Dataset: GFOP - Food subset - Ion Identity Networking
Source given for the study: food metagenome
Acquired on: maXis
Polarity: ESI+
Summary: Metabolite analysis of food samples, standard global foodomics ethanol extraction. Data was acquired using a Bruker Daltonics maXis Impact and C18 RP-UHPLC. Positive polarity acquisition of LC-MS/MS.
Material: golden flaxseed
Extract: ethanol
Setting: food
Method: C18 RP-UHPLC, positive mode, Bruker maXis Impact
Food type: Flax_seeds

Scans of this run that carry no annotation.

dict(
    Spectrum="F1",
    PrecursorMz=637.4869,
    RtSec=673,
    peakList={283.2666: 51, 335.2650: 45, 634.4629: 44, 637.4838: 1000}
)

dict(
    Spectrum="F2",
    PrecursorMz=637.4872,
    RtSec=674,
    peakList={301.2115: 25, 335.2642: 40, 336.2563: 19, 337.2764: 51, 357.2452: 28, 359.2644: 27, 637.4862: 1000}
)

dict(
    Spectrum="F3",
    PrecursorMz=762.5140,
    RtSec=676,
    peakList={120.9673: 334, 123.1213: 22, 145.9964: 55, 164.0105: 1000, 182.0205: 35, 184.0744: 51, 263.2407: 43, 437.2129: 29, 439.2215: 31, 455.2149: 31, 457.2404: 35, 599.5105: 436, 600.5125: 211, 601.5116: 73, 621.4908: 745, 622.4997: 361, 623.4912: 64, 639.4988: 48, 719.4695: 485, 720.4703: 234, 721.4733: 43, 759.4658: 33, 762.5121: 953}
)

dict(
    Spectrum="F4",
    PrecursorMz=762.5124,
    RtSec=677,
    peakList={95.0861: 24, 120.9676: 413, 145.9987: 47, 149.1328: 25, 164.0101: 1000, 184.0723: 26, 263.2401: 50, 265.2547: 33, 439.2244: 53, 441.2463: 32, 455.2221: 22, 457.2372: 21, 599.5093: 517, 600.5153: 217, 601.5217: 54, 621.4917: 720, 622.4961: 290, 623.4968: 75, 639.5035: 30, 719.4708: 439, 720.4715: 190, 721.4770: 26, 762.5118: 823}
)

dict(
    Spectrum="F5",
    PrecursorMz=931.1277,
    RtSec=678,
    peakList={87.0455: 26, 417.2506: 19, 533.3306: 16, 591.3806: 17, 592.3759: 26, 621.4819: 20, 649.4176: 19, 707.4665: 20, 719.4756: 16, 762.5206: 60, 765.5021: 23, 823.5592: 21, 881.6129: 16, 928.6788: 29, 931.1282: 1000}
)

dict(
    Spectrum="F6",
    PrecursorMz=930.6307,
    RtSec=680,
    peakList={99.0813: 16, 157.1244: 16, 164.0107: 39, 200.1244: 22, 203.1311: 16, 417.2475: 37, 475.2922: 26, 533.3306: 32, 534.3323: 15, 591.3792: 20, 592.3860: 21, 599.5123: 18, 621.4985: 25, 649.4232: 32, 650.4264: 16, 707.4814: 18, 719.4651: 31, 720.4700: 23, 762.5137: 112, 763.5147: 73, 764.5154: 21, 765.5131: 20, 881.5862: 21, 927.6876: 22, 928.1546: 27, 928.6653: 39, 930.6271: 1000}
)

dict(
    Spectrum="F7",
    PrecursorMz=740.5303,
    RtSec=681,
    peakList={95.0876: 22, 121.1011: 25, 135.1187: 28, 149.1343: 26, 263.2394: 51, 306.2814: 41, 337.2776: 38, 599.5095: 1000, 600.5136: 445, 601.5159: 108}
)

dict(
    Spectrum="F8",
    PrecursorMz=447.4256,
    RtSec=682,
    peakList={85.1030: 39, 111.0448: 125, 115.9661: 39, 399.2431: 52, 445.2451: 112, 447.4261: 1000}
)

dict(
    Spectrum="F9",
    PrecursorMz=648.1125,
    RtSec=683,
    peakList={645.5096: 72, 646.4518: 51, 648.1136: 1000}
)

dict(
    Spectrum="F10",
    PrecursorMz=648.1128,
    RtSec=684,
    peakList={646.5245: 39, 648.1114: 1000}
)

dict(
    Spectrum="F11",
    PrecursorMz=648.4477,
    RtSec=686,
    peakList={99.0818: 19, 380.2598: 23, 409.2670: 47, 409.7750: 17, 438.2959: 33, 447.2961: 20, 467.3137: 31, 505.3519: 15, 563.3832: 20, 632.0909: 15, 632.4334: 33, 645.5169: 24, 648.4473: 1000}
)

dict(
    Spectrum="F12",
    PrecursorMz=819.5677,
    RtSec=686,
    peakList={184.0783: 23, 262.2509: 48, 280.2667: 82, 298.2799: 25, 535.2936: 30, 537.2504: 19, 537.3088: 76, 538.3049: 28, 539.3265: 20, 618.5977: 27, 619.5833: 20, 636.5997: 157, 637.6069: 90, 644.5377: 20, 654.6083: 51, 655.6203: 54, 758.4958: 25, 759.4476: 21, 816.0345: 19, 816.5724: 26, 817.5939: 39, 819.5679: 1000}
)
